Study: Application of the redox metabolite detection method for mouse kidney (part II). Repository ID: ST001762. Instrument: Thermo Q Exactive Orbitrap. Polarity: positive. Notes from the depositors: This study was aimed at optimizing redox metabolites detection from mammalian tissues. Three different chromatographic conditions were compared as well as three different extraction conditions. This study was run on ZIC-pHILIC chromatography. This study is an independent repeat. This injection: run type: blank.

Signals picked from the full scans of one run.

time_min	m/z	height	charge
6.97	273.262	2.7e5	-
6.97	461.359	2.4e5	-
6.97	448.290	2.3e5	-
6.97	214.180	1.9e5	-
6.97	570.458	1.7e5	-
6.97	170.118	1.4e5	-
6.99	432.280	5.9e5	-
6.99	212.073	1.9e5	-
6.99	180.160	1.7e5	-
6.99	171.054	9.9e4	-
7.02	465.426	4.8e5	-
7.02	402.358	3.9e5	-
7.02	265.192	3.5e5	-
7.02	193.122	3.5e5	-
7.02	283.176	2.3e5	-
7.02	186.149	2.1e5	-
7.02	521.489	1.9e5	-
7.02	708.489	1.8e5	-
7.02	495.351	1.8e5	-
7.02	212.122	1.5e5	-
7.02	327.078	1.5e5	-
7.02	142.123	9.3e4	-
7.04	344.228	5.1e5	-
7.04	300.202	4.6e5	-
7.04	564.359	4.0e5	-
7.04	244.191	3.6e5	-
7.04	684.203	2.2e5	-
7.04	328.321	1.9e5	-
7.04	209.153	1.6e5	-
7.04	230.175	1.4e5	-
7.04	631.496	1.1e5	-
7.07	212.112	4.8e5	-
7.07	617.502	2.2e5	-
7.07	216.095	2.0e5	-
7.07	468.389	1.6e5	-
7.09	230.140	5.3e5	-
7.09	523.440	1.9e5	-
7.09	101.060	1.5e5	-
7.09	446.665	1.5e5	-
7.09	621.440	1.3e5	-
7.12	433.381	3.4e5	-
7.12	212.130	3.2e5	-
7.12	136.105	2.5e5	-
7.12	169.122	1.6e5	-
7.12	85.101	1.4e5	-
7.14	256.175	5.5e5	-
7.14	190.116	4.4e5	-
7.14	116.107	2.2e5	-
7.14	123.011	1.5e5	-
7.14	183.211	1.3e5	-
7.17	190.100	4.7e5	-
7.17	144.113	2.0e5	-
7.17	154.086	1.7e5	-
7.19	407.168	4.6e5	-
7.19	116.071	4.4e5	-
7.19	191.104	2.5e5	-
7.19	237.170	2.5e5	-
7.19	330.615	2.1e5	-
7.19	474.144	1.9e5	-
7.19	260.149	1.9e5	-
7.19	157.122	1.7e5	-
7.19	355.288	1.6e5	-
7.19	429.150	1.6e5	-
7.19	308.258	1.5e5	-
7.19	160.120	1.3e5	-
7.21	387.162	3.2e5	-
7.21	542.205	3.0e5	-
7.21	248.160	2.9e5	-
7.21	299.143	2.8e5	-
7.21	262.128	2.2e5	-
7.21	98.060	1.9e5	-
7.21	113.060	1.8e5	-
7.21	91.769	1.7e5	-
7.21	166.053	1.6e5	-
7.24	443.128	3.3e5	-
7.24	506.296	1.9e5	-
7.24	128.082	1.8e5	-
7.26	340.187	5.0e5	-
7.26	224.128	4.7e5	-
7.26	522.379	2.9e5	-
7.26	206.139	2.6e5	-
7.26	524.216	2.2e5	-
7.26	561.699	2.2e5	-
7.26	194.157	1.9e5	-
7.26	850.333	1.6e5	-
7.26	107.070	1.6e5	-
7.26	70.065	1.4e5	-
7.29	212.123	3.0e5	-
7.29	198.124	2.5e5	-
7.29	498.147	2.5e5	-
7.29	212.148	2.4e5	-
7.29	117.102	2.4e5	-
7.29	198.112	2.2e5	-
7.29	104.099	2.0e5	-
7.29	72.081	1.9e5	-
7.31	205.118	5.4e5	-
7.31	104.066	3.5e5	-
7.31	253.179	2.4e5	-
7.31	536.444	2.3e5	-
7.31	150.113	2.0e5	-
7.31	143.107	1.8e5	-
7.34	647.248	5.0e5	2
7.34	849.329	4.7e5	-
7.34	247.167	2.7e5	-
7.34	212.155	1.6e5	-
7.34	162.099	1.5e5	-
7.36	439.211	2.7e5	-
7.36	338.181	2.4e5	-
7.36	178.131	2.1e5	-
7.36	507.255	2.0e5	-
7.36	449.403	1.9e5	-
7.36	538.163	1.8e5	-
7.36	87.104	1.7e5	-
7.36	210.113	1.7e5	-
7.39	255.134	3.2e5	-
7.39	218.102	2.7e5	-
7.39	102.091	2.4e5	-
7.39	474.379	2.0e5	-
7.39	167.107	1.9e5	-
7.39	139.112	1.9e5	-
7.41	350.326	1.9e5	-
7.44	521.489	3.3e5	-
7.44	235.169	3.0e5	-
7.44	432.069	2.8e5	-
7.44	101.060	2.5e5	-
7.44	252.997	2.2e5	-
7.44	228.122	1.8e5	-
7.46	87.063	4.8e5	-
7.46	521.217	2.6e5	-
7.46	261.242	2.6e5	-
7.46	212.138	2.5e5	-
7.46	297.058	2.0e5	-
7.46	211.097	1.6e5	-
7.46	173.117	1.6e5	-
7.48	463.135	4.0e5	-
7.48	568.450	3.7e5	-
7.48	181.086	3.3e5	-
7.48	477.187	3.0e5	-
7.48	430.072	2.7e5	-
7.48	559.195	2.0e5	-
7.51	551.463	5.8e5	-
7.51	212.072	4.4e5	-
7.51	231.134	4.2e5	-
7.51	212.132	3.9e5	-
7.51	120.066	3.5e5	-
7.51	349.197	2.8e5	-
7.53	320.170	2.6e5	-
7.53	144.113	2.4e5	-
7.53	251.054	2.0e5	-
7.56	276.144	4.8e5	-
7.56	88.112	2.7e5	-
7.56	124.097	2.3e5	-
7.56	457.222	1.6e5	-
7.58	659.252	5.3e5	-
7.58	350.612	3.5e5	-
7.61	212.069	4.7e5	-
7.61	72.915	3.2e5	-
7.61	113.060	2.5e5	-
7.61	738.337	2.1e5	-
7.61	308.258	1.8e5	-
7.61	435.167	1.6e5	-
7.63	224.185	3.8e5	-
7.63	475.143	2.8e5	-
7.63	418.316	2.4e5	-
7.63	337.128	2.1e5	-
7.63	269.113	2.0e5	-
7.63	171.100	1.6e5	-
7.63	548.700	1.5e5	-
7.66	672.226	5.7e5	1
7.66	105.068	5.2e5	-
7.66	139.123	4.4e5	-
7.66	539.712	2.8e5	-
7.66	289.176	2.8e5	-
7.66	236.113	2.5e5	-
7.66	115.075	2.3e5	-
7.66	294.228	2.0e5	-
7.66	212.136	2.0e5	-
7.66	157.097	1.9e5	-
7.66	130.050	1.9e5	-
7.66	125.107	1.9e5	-
7.66	371.184	1.7e5	-
7.68	558.694	4.6e5	-
7.68	211.675	2.8e5	-
7.68	416.374	2.8e5	-
7.68	280.162	2.6e5	-
7.68	421.322	2.2e5	-
7.68	91.770	1.8e5	-
7.68	178.986	1.5e5	-
7.71	252.123	2.7e5	-
7.71	489.398	2.7e5	-
7.71	620.437	2.5e5	-
7.71	212.518	2.2e5	-
7.71	456.657	2.1e5	-
7.73	653.244	3.3e5	-
7.73	233.175	2.8e5	-
7.73	403.208	2.3e5	-
7.73	150.113	1.9e5	-
7.75	104.099	2.5e5	-
7.75	425.191	2.4e5	-
7.75	409.184	2.2e5	-
7.75	186.149	1.8e5	-
7.78	212.060	4.6e5	-
7.78	243.134	4.5e5	-
7.78	664.240	3.4e5	-
7.78	218.102	2.5e5	-
7.80	104.067	5.8e5	-
7.80	106.075	5.6e5	-
7.80	185.117	2.6e5	-
7.80	87.104	1.4e5	-
7.83	465.275	4.2e5	-
7.83	506.369	3.1e5	-
7.83	180.160	2.7e5	-
7.83	252.049	2.3e5	-
7.83	136.105	1.6e5	-
7.83	171.101	1.3e5	-
7.85	657.754	5.3e5	-
7.85	506.453	4.6e5	-
7.85	467.147	4.4e5	-
7.85	653.746	2.5e5	-
7.85	536.444	2.4e5	-
7.85	104.100	2.4e5	-
7.85	610.184	2.3e5	-
7.85	118.086	1.8e5	-
7.88	72.916	4.7e5	-
7.88	453.149	3.8e5	-
7.88	548.202	3.8e5	-
7.88	561.700	3.5e5	-
7.88	415.043	2.8e5	-
7.88	540.213	2.5e5	-
7.88	576.680	2.1e5	-
7.88	113.060	2.1e5	-
7.88	417.040	1.7e5	-
7.90	434.168	5.1e5	-
7.90	340.619	3.1e5	-
7.90	387.179	2.5e5	-
7.90	166.053	2.0e5	-
7.93	328.623	4.9e5	-
7.93	579.688	4.1e5	-
7.93	258.156	3.9e5	-
7.93	464.141	3.6e5	-
7.93	256.059	3.1e5	-
7.93	274.611	2.8e5	-
7.93	580.688	2.6e5	-
7.93	291.068	2.3e5	-
7.93	410.126	2.2e5	-
7.93	98.984	2.1e5	-
7.93	399.135	2.0e5	-
7.93	297.058	2.0e5	-
7.93	635.272	1.9e5	-
7.93	147.022	1.8e5	-
7.93	308.279	1.7e5	-
7.95	442.157	4.2e5	-
7.95	474.144	3.5e5	-
7.95	450.407	1.8e5	-
7.95	526.432	1.6e5	-
7.95	125.096	1.4e5	-
7.98	353.105	3.7e5	-
7.98	293.591	3.4e5	-
7.98	102.128	3.0e5	-
7.98	283.101	2.5e5	-
7.98	117.091	2.3e5	-
7.98	403.208	1.6e5	-
8.00	294.227	2.9e5	-
8.00	337.128	2.1e5	-
8.00	466.278	1.9e5	-
8.00	130.050	1.4e5	-
8.00	240.196	1.4e5	-
8.02	503.124	2.0e5	-
8.02	564.475	1.5e5	-
8.02	136.112	1.2e5	-
8.02	74.060	1.2e5	-
8.05	332.279	4.0e5	-
8.05	166.975	2.8e5	-
8.05	253.180	2.5e5	-
8.05	261.242	2.4e5	-
8.05	211.169	1.7e5	-
8.05	342.202	1.6e5	-
8.05	200.092	1.3e5	-
8.05	376.321	1.3e5	-
8.05	135.080	9.9e4	-
8.07	315.253	5.4e5	-
8.07	375.087	2.8e5	-
8.07	207.134	2.8e5	-
8.07	478.439	2.5e5	-
8.07	381.105	2.2e5	-
8.07	88.112	1.9e5	-
8.07	321.166	1.6e5	-
8.07	73.065	1.5e5	-
8.07	306.300	1.5e5	-
8.07	292.035	1.4e5	-
8.07	359.110	1.3e5	-
8.07	344.228	9.8e4	-
8.10	245.081	2.0e5	-
8.10	142.018	1.8e5	-
8.10	418.317	1.8e5	-
8.10	296.052	1.5e5	-
8.10	327.078	1.3e5	-
8.10	483.418	1.2e5	-
8.12	148.034	3.2e5	-
8.12	267.063	2.3e5	-
8.12	115.095	1.5e5	-
8.12	115.112	1.0e5	-
8.12	89.107	9.4e4	-
8.12	519.466	8.6e4	-
8.12	159.065	6.9e4	-
8.12	612.183	6.7e4	-
8.15	273.080	2.4e5	-
8.15	126.053	2.3e5	-
8.15	183.044	2.0e5	-
8.15	251.085	2.0e5	-
8.15	603.466	1.7e5	-
8.15	307.055	1.6e5	-
8.15	439.211	1.5e5	-
8.15	291.077	1.4e5	-
8.15	241.128	1.1e5	-
8.15	397.270	1.1e5	-
8.15	203.223	9.2e4	-
8.15	116.107	6.5e4	-
8.17	188.027	3.0e5	-
8.17	182.010	2.5e5	-
8.17	350.327	1.8e5	-
8.17	185.077	1.7e5	-
8.17	263.110	1.4e5	-
8.17	216.086	1.4e5	-
8.17	253.999	1.3e5	-
8.17	476.395	9.6e4	-
8.17	207.059	9.4e4	-
8.17	529.422	8.7e4	-
8.17	205.143	7.4e4	-
8.17	306.264	7.1e4	-
8.17	309.227	6.9e4	-
8.17	664.487	6.1e4	-
8.20	360.311	2.0e5	-
8.20	247.982	1.9e5	-
8.20	206.025	1.2e5	-
8.20	287.974	1.1e5	-
8.20	292.284	1.1e5	-
8.20	209.154	1.0e5	-
8.20	288.253	8.3e4	-
8.20	200.021	8.0e4	-
8.20	479.442	5.7e4	-
8.22	277.180	8.8e4	-
8.22	211.097	7.4e4	-
8.22	360.978	7.2e4	-
8.25	316.256	1.1e5	-
8.25	250.165	6.7e4	-
8.25	477.369	6.0e4	-
8.27	202.068	1.5e5	-
8.27	461.412	1.4e5	-
8.27	388.342	1.4e5	-
8.27	294.118	1.3e5	-
8.27	230.150	8.9e4	-
8.27	294.155	8.0e4	-
8.27	120.066	5.7e4	-
8.27	493.409	5.6e4	-
8.30	125.107	4.5e5	-
8.30	224.186	4.3e5	-
8.30	123.040	3.8e5	-
8.30	130.123	3.8e5	-
8.30	532.385	3.8e5	1
8.30	241.154	3.6e5	-
8.30	333.335	3.3e5	-
8.30	144.113	3.2e5	-
8.30	129.066	3.2e5	-
8.30	448.364	3.2e5	-
8.30	124.087	3.1e5	-
8.30	116.071	3.0e5	-
8.30	266.123	3.0e5	-
8.30	237.170	3.0e5	-
8.30	438.379	3.0e5	-
8.30	461.359	2.8e5	-
8.30	118.086	2.8e5	-
8.30	394.353	2.4e5	-
8.30	444.332	2.4e5	-
8.30	125.071	2.3e5	-
8.30	128.082	2.3e5	-
8.30	115.123	2.2e5	-
8.30	620.437	2.1e5	-
8.30	127.087	2.1e5	-
8.30	424.364	2.1e5	-
8.30	92.071	2.1e5	-
8.30	432.239	2.1e5	-
8.30	415.212	2.0e5	-
8.30	664.463	2.0e5	-
8.30	468.389	2.0e5	-
8.30	131.082	1.9e5	-
8.30	304.300	1.8e5	-
8.30	226.180	1.8e5	-
8.30	336.105	1.7e5	-
8.30	204.088	1.7e5	-
8.30	166.098	1.6e5	-
8.30	115.964	1.6e5	-
8.30	168.946	1.6e5	-
8.30	570.458	1.6e5	-
8.30	400.306	1.6e5	-
8.30	117.066	1.6e5	-
8.30	244.191	1.5e5	-
8.30	246.153	1.5e5	-
8.30	172.097	1.5e5	-
8.30	512.416	1.4e5	-
